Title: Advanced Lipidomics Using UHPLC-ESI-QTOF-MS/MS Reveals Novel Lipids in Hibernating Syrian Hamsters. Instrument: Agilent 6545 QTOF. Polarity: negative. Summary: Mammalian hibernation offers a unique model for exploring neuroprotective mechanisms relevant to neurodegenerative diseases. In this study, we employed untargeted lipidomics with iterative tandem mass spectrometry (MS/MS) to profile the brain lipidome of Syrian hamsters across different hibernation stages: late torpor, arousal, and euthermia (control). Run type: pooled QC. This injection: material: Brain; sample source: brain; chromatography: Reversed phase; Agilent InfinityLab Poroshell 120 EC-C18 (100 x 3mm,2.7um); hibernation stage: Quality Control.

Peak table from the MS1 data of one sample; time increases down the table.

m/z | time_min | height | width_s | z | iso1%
954.488 | 7.24 | 2.0e3 | 11 | 1 | 58
735.497 | 7.24 | 1.5e3 | 6 | 1 | 47
902.534 | 7.24 | 1.5e3 | 4 | 1 | 64
353.203 | 7.24 | 1.4e3 | 7 | - | -
892.487 | 7.24 | 1.3e3 | 19 | - | -
913.544 | 7.24 | 1.0e3 | 3 | - | -
787.530 | 7.24 | 8.6e2 | 3 | - | -
265.147 | 7.25 | 3.7e3 | 6 | 1 | 20
309.173 | 7.25 | 2.1e3 | 7 | - | -
508.356 | 7.25 | 1.9e3 | 12 | 1 | 37
850.567 | 7.25 | 1.8e3 | 4 | 1 | 50
878.492 | 7.25 | 1.7e3 | 15 | - | -
711.497 | 7.25 | 1.5e3 | 6 | 1 | 53
533.359 | 7.25 | 1.2e3 | 9 | - | -
890.582 | 7.25 | 9.5e2 | 6 | - | -
796.545 | 7.25 | 9.4e2 | 5 | - | -
452.356 | 7.26 | 5.5e3 | 4 | - | -
297.152 | 7.26 | 4.4e3 | 7 | 1 | 23
151.995 | 7.26 | 3.8e3 | 6 | - | -
852.583 | 7.26 | 1.2e3 | 4 | 1 | 45
1226.509 | 7.26 | 1.0e3 | 9 | 1 | 63
337.204 | 7.26 | 1.0e3 | 7 | - | -
120.923 | 7.26 | 1.0e3 | 9 | - | -
632.447 | 7.26 | 9.9e2 | 4 | 1 | 41
561.350 | 7.26 | 8.8e2 | 7 | - | -
489.316 | 7.26 | 8.6e2 | 5 | - | -
1036.491 | 7.26 | 7.9e2 | 12 | 1 | 60
864.498 | 7.27 | 5.1e3 | 10 | - | -
1184.521 | 7.27 | 3.2e3 | 8 | 1 | 68
497.360 | 7.27 | 2.8e3 | 10 | - | -
744.508 | 7.27 | 2.3e3 | 6 | 1 | 28
419.302 | 7.27 | 2.0e3 | 11 | - | -
581.394 | 7.27 | 2.0e3 | 15 | 1 | 35
825.583 | 7.27 | 1.4e3 | 5 | - | -
485.273 | 7.27 | 1.3e3 | 5 | 1 | 37
808.544 | 7.27 | 1.1e3 | 3 | - | -
928.549 | 7.27 | 8.8e2 | 7 | 1 | 63
897.504 | 7.27 | 8.5e2 | 13 | - | -
803.563 | 7.27 | 5.1e3 | 4 | 1 | 60
740.567 | 7.27 | 4.8e3 | 5 | 1 | 43
776.539 | 7.27 | 4.6e3 | 4 | 1 | 44
293.176 | 7.27 | 3.9e3 | 56 | - | -
946.501 | 7.27 | 2.1e3 | 10 | 1 | 55
1044.457 | 7.27 | 2.0e3 | 9 | 1 | 58
846.549 | 7.27 | 1.5e3 | 9 | - | -
786.571 | 7.27 | 1.4e3 | 5 | 1 | 66
1208.462 | 7.27 | 1.3e3 | 6 | 1 | 56
1126.461 | 7.27 | 1.1e3 | 8 | 1 | 65
537.343 | 7.27 | 1.1e3 | 7 | - | -
489.376 | 7.27 | 1.0e3 | 7 | - | -
126.058 | 7.27 | 9.1e2 | 8 | - | -
139.007 | 7.27 | 8.3e2 | 5 | - | -
397.226 | 7.27 | 8.3e2 | 6 | - | -
911.564 | 7.28 | 4.1e3 | 6 | 1 | 65
127.054 | 7.28 | 3.5e3 | 7 | - | -
806.575 | 7.28 | 2.6e3 | 5 | 1 | 49
393.373 | 7.28 | 2.0e3 | 11 | - | -
872.484 | 7.28 | 1.6e3 | 9 | 1 | 48
800.588 | 7.28 | 1.2e3 | 6 | 1 | 50
133.008 | 7.28 | 9.7e2 | 7 | - | -
865.501 | 7.29 | 2.5e3 | 9 | 1 | 40
521.368 | 7.29 | 1.7e3 | 14 | - | -
847.550 | 7.29 | 1.6e3 | 7 | 1 | 41
1266.523 | 7.29 | 1.3e3 | 9 | 1 | 81
507.354 | 7.30 | 4.8e3 | 11 | - | -
119.924 | 7.30 | 3.5e3 | 8 | - | -
807.529 | 7.30 | 1.4e3 | 5 | - | -
1028.503 | 7.30 | 1.2e3 | 8 | - | -
1308.512 | 7.30 | 1.0e3 | 8 | - | -
832.548 | 7.31 | 6.3e3 | 6 | 1 | 52
710.286 | 7.31 | 9.4e2 | 16 | - | -
978.503 | 7.31 | 9.2e2 | 12 | 1 | 53
524.333 | 7.31 | 8.9e2 | 15 | 1 | 45
535.339 | 7.31 | 7.9e2 | 12 | - | -
784.572 | 7.32 | 1.3e3 | 8 | 1 | 69
960.495 | 7.32 | 1.2e3 | 14 | 1 | 60
650.265 | 7.32 | 1.2e3 | 17 | - | -
134.894 | 7.32 | 8.7e2 | 9 | - | -
792.289 | 7.32 | 8.4e2 | 14 | - | -
568.262 | 7.32 | 8.3e2 | 12 | - | -
775.612 | 7.32 | 8.0e2 | 20 | - | -
701.535 | 7.32 | 7.8e2 | 10 | - | -
914.469 | 7.32 | 1.2e3 | 16 | 1 | 58
879.496 | 7.32 | 1.0e3 | 12 | 1 | 47
976.466 | 7.32 | 8.7e2 | 13 | - | -
341.269 | 7.32 | 8.2e2 | 7 | - | -
735.539 | 7.33 | 1.8e3 | 6 | 1 | 73
221.154 | 7.33 | 8.1e2 | 26 | - | -
965.512 | 7.34 | 8.9e2 | 16 | - | -
628.284 | 7.34 | 8.8e2 | 13 | - | -
511.349 | 7.35 | 3.8e3 | 61 | - | -
732.268 | 7.35 | 1.1e3 | 15 | 1 | 46
403.263 | 7.35 | 1.1e3 | 15 | - | -
496.363 | 7.35 | 1.0e3 | 12 | - | -
942.523 | 7.35 | 1.0e3 | 24 | 1 | 53
352.212 | 7.35 | 1.0e3 | 4 | - | -
758.534 | 7.35 | 9.7e2 | 9 | - | -
923.524 | 7.35 | 7.9e2 | 20 | - | -
1046.512 | 7.36 | 8.6e2 | 14 | 1 | 51
941.490 | 7.36 | 7.8e2 | 6 | - | -
620.504 | 7.37 | 2.9e3 | 8 | 1 | 42
941.511 | 7.37 | 8.3e2 | 5 | - | -
734.533 | 7.37 | 8.3e2 | 7 | - | -
698.557 | 7.37 | 8.0e2 | 8 | 1 | 58
622.487 | 7.37 | 2.5e3 | 12 | 1 | 49
964.508 | 7.37 | 1.8e3 | 11 | - | -
693.485 | 7.37 | 1.1e3 | 7 | 1 | 69
534.488 | 7.38 | 6.4e3 | 6 | 1 | 43
467.409 | 7.38 | 2.2e3 | 28 | - | -
1030.586 | 7.38 | 9.7e2 | 9 | 1 | 29
801.468 | 7.38 | 8.9e2 | 6 | - | -
758.577 | 7.39 | 2.6e3 | 8 | 1 | 49
1110.584 | 7.39 | 2.4e3 | 6 | 1 | 70
922.522 | 7.39 | 1.4e3 | 22 | - | -
598.487 | 7.40 | 2.3e3 | 8 | 1 | 25
570.465 | 7.40 | 2.2e3 | 7 | 1 | 39
972.574 | 7.40 | 1.0e3 | 7 | - | -
1192.586 | 7.40 | 9.6e2 | 8 | 1 | 68
648.481 | 7.41 | 3.2e3 | 7 | 1 | 41
1641.090 | 7.41 | 8.6e2 | 9 | - | -
1663.073 | 7.41 | 8.5e2 | 8 | 1 | 51
1028.581 | 7.42 | 6.2e3 | 7 | 1 | 51
1573.901 | 7.42 | 1.2e3 | 6 | 1 | 39
905.453 | 7.42 | 8.0e2 | 8 | 1 | 58
855.534 | 7.43 | 8.0e2 | 9 | - | -
860.543 | 7.44 | 1.8e3 | 11 | - | -
1572.898 | 7.44 | 1.1e3 | 7 | - | -
453.394 | 7.44 | 9.5e2 | 33 | 1 | 46
775.539 | 7.46 | 1.6e3 | 11 | - | -
110.007 | 7.46 | 1.4e3 | 86 | - | -
771.526 | 7.46 | 9.8e2 | 8 | 1 | 36
653.498 | 7.46 | 8.4e2 | 36 | - | -
668.524 | 7.47 | 1.3e3 | 6 | 1 | 48
482.297 | 7.47 | 8.1e2 | 2 | - | -
770.525 | 7.48 | 1.8e3 | 8 | - | -
744.496 | 7.49 | 1.2e3 | 5 | - | -
951.601 | 7.49 | 1.1e3 | 6 | 1 | 47
117.018 | 7.49 | 9.7e2 | 8 | - | -
394.317 | 7.49 | 9.4e2 | 21 | - | -
793.535 | 7.49 | 8.7e2 | 2 | - | -
1175.775 | 7.49 | 8.5e2 | 8 | 1 | 97
1036.568 | 7.50 | 2.1e3 | 7 | 1 | 60
879.535 | 7.50 | 1.2e3 | 6 | - | -
898.557 | 7.50 | 9.1e2 | 6 | - | -
393.317 | 7.50 | 8.6e2 | 43 | - | -
869.599 | 7.51 | 1.9e3 | 7 | 1 | 58
972.516 | 7.51 | 1.8e3 | 14 | - | -
174.953 | 7.52 | 1.2e3 | 6 | - | -
954.565 | 7.52 | 4.7e3 | 8 | 1 | 56
794.534 | 7.52 | 2.8e3 | 7 | 1 | 54
831.437 | 7.52 | 8.5e2 | 8 | - | -
1118.570 | 7.53 | 1.0e3 | 7 | 1 | 51
890.513 | 7.54 | 4.0e3 | 13 | 1 | 50
719.543 | 7.55 | 1.6e3 | 9 | 1 | 49
973.519 | 7.55 | 1.2e3 | 14 | 1 | 40
719.501 | 7.56 | 5.6e3 | 8 | - | -
111.004 | 7.56 | 2.8e3 | 89 | - | -
785.552 | 7.56 | 2.0e3 | 7 | - | -
720.504 | 7.58 | 3.1e3 | 8 | 1 | 27
972.593 | 7.58 | 2.5e3 | 10 | 1 | 64
757.518 | 7.58 | 8.0e2 | 6 | - | -
784.549 | 7.59 | 4.1e3 | 8 | - | -
501.415 | 7.59 | 3.5e3 | 6 | 1 | 29
920.540 | 7.59 | 2.0e3 | 7 | 1 | 59
556.261 | 7.59 | 1.0e3 | 8 | - | -
848.507 | 7.59 | 1.0e3 | 10 | - | -
1010.522 | 7.59 | 8.4e2 | 8 | - | -
847.515 | 7.60 | 1.4e3 | 5 | - | -
862.594 | 7.60 | 9.8e2 | 7 | 1 | 48
1034.510 | 7.60 | 9.2e2 | 8 | 1 | 51
908.468 | 7.60 | 8.7e2 | 8 | 1 | 76
339.247 | 7.60 | 8.2e2 | 25 | - | -
871.508 | 7.61 | 1.6e3 | 9 | 1 | 48
1548.002 | 7.61 | 1.4e3 | 5 | 1 | 102
884.502 | 7.61 | 1.2e3 | 8 | 1 | 58
1054.595 | 7.61 | 9.7e2 | 11 | 1 | 70
966.505 | 7.61 | 9.3e2 | 9 | 1 | 71
495.431 | 7.61 | 8.4e2 | 9 | - | -
1009.518 | 7.62 | 2.2e3 | 8 | - | -
1090.518 | 7.62 | 1.8e3 | 8 | 1 | 53
820.465 | 7.62 | 1.4e3 | 6 | 1 | 43
860.485 | 7.62 | 1.2e3 | 8 | 1 | 60
698.286 | 7.62 | 1.1e3 | 6 | - | -
952.509 | 7.62 | 1.0e3 | 9 | 1 | 69
823.548 | 7.62 | 9.4e2 | 7 | 1 | 65
509.456 | 7.62 | 8.7e2 | 36 | - | -
470.300 | 7.62 | 8.1e2 | 6 | - | -
847.490 | 7.62 | 2.0e3 | 7 | 1 | 48
1526.020 | 7.62 | 1.6e3 | 6 | 1 | 90
638.265 | 7.62 | 1.5e3 | 7 | 1 | 31
866.491 | 7.62 | 1.2e3 | 8 | - | -
616.282 | 7.62 | 9.7e2 | 8 | - | -
869.507 | 7.62 | 9.0e2 | 6 | - | -
870.504 | 7.63 | 2.8e3 | 7 | - | -
1008.515 | 7.64 | 3.8e3 | 8 | - | -
369.300 | 7.65 | 1.3e3 | 43 | - | -
299.258 | 7.65 | 1.0e3 | 42 | - | -
720.268 | 7.65 | 7.8e2 | 7 | - | -
942.505 | 7.66 | 8.4e2 | 7 | - | -
833.513 | 7.67 | 1.7e3 | 18 | - | -
